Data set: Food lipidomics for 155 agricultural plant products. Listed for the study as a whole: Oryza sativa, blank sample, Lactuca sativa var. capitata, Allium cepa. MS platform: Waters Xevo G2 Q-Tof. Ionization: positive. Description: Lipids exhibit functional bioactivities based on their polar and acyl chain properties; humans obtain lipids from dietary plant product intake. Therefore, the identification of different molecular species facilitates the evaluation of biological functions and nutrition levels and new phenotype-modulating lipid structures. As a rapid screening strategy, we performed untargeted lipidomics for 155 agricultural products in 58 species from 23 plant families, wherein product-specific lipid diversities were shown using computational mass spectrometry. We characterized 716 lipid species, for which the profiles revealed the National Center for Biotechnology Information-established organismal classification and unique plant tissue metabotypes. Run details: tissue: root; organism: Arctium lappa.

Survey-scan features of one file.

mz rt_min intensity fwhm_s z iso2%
813.598 4.97 1.0e3 2 - -
786.601 4.98 1.9e3 8 - -
429.373 5.00 1.9e3 9 - -
783.579 5.00 1.7e3 6 - -
714.506 5.01 1.4e3 4 1 -
147.933 5.01 1.1e3 16 - -
830.673 5.01 5.1e3 4 1 16
810.596 5.03 1.9e3 5 1 -
856.686 5.04 3.0e3 3 1 16
610.540 5.06 3.2e4 6 1 7
663.452 5.06 3.0e4 5 1 13
680.481 5.06 7.7e3 5 1 8
721.505 5.06 5.5e3 5 1 -
313.275 5.06 3.1e3 6 - -
593.513 5.06 1.2e3 6 1 -
756.548 5.06 1.1e3 5 - -
708.509 5.06 9.7e2 5 - -
615.498 5.07 2.8e3 9 1 -
782.576 5.07 2.5e3 6 - -
652.585 5.07 2.4e3 7 1 -
337.271 5.07 1.7e3 5 1 -
772.581 5.07 1.5e3 6 1 -
631.465 5.07 1.1e3 6 - -
624.560 5.07 9.9e2 3 1 -
787.594 5.07 9.6e2 5 - -
638.567 5.12 1.3e3 7 - -
786.593 5.12 1.1e3 4 - -
575.502 5.13 1.0e4 4 1 -
636.557 5.13 3.0e3 7 - -
565.565 5.15 9.7e3 4 1 7
690.495 5.15 1.1e3 4 - -
623.617 5.16 1.2e3 3 - -
853.653 5.16 9.9e2 3 - -
714.518 5.17 1.1e3 1 - -
624.622 5.17 9.9e2 5 - -
852.649 5.17 1.4e3 18 - -
654.602 5.18 3.9e3 5 1 -
756.552 5.18 1.2e3 6 - -
815.638 5.19 1.5e3 5 - -
786.605 5.20 1.0e3 3 1 -
840.666 5.20 1.1e3 7 - -
522.431 5.20 1.7e3 4 - -
188.960 5.20 1.2e3 4 - -
601.517 5.20 1.2e3 4 1 -
680.617 5.22 7.2e3 5 1 -
1000.730 5.22 1.6e3 2 1 18
782.570 5.23 2.3e3 10 - -
871.593 5.23 1.2e3 5 - -
893.541 5.23 5.7e3 5 1 37
892.533 5.23 2.7e3 4 - -
814.630 5.24 3.1e3 15 1 -
682.632 5.25 2.9e3 4 1 13
870.700 5.25 2.0e3 3 - -
662.565 5.25 9.7e2 4 - -
844.685 5.26 2.2e4 5 1 15
824.616 5.27 2.7e3 6 1 -
852.659 5.27 9.8e2 4 - -
1044.756 5.29 1.2e3 3 - -
812.615 5.32 5.5e3 6 1 -
866.662 5.32 3.9e3 15 1 25
780.555 5.33 1.8e3 5 1 -
391.286 5.34 1.3e3 13 - -
759.571 5.34 1.5e3 2 - -
188.958 5.34 9.9e2 5 - -
759.559 5.36 1.5e3 1 - -
684.202 5.36 1.7e3 4 1 49
551.505 5.37 9.9e2 3 - -
759.569 5.37 1.3e3 7 - -
812.609 5.38 1.2e3 2 - -
690.507 5.38 1.2e3 19 - -
714.505 5.38 1.1e3 17 - -
782.566 5.39 2.1e3 17 1 -
855.699 5.39 1.3e3 2 - -
828.689 5.40 2.6e3 4 1 -
829.667 5.40 1.1e3 2 - -
149.933 5.42 1.1e3 4 - -
638.610 5.42 1.6e3 4 - -
668.617 5.43 7.6e3 4 1 -
870.621 5.43 1.1e3 6 - -
664.622 5.44 6.8e3 4 1 21
694.632 5.45 2.9e3 5 1 21
780.539 5.46 1.0e3 2 - -
854.664 5.46 4.9e3 14 - -
856.674 5.47 1.0e3 2 - -
1002.746 5.47 2.4e3 6 - -
1003.758 5.48 1.5e3 4 1 -
838.635 5.49 1.9e3 6 - -
840.668 5.50 3.8e3 5 - -
838.623 5.50 1.6e3 5 - -
147.932 5.50 1.0e3 6 - -
858.703 5.50 5.2e3 4 1 -
866.665 5.50 2.1e3 7 - -
841.660 5.50 1.7e3 4 1 -
842.661 5.50 1.1e3 4 - -
780.550 5.51 1.2e3 6 - -
858.692 5.52 3.6e3 5 1 -
852.669 5.52 1.5e3 5 1 -
826.628 5.52 1.3e4 6 1 17
524.445 5.53 2.0e3 4 1 -
870.623 5.53 1.3e3 3 - -
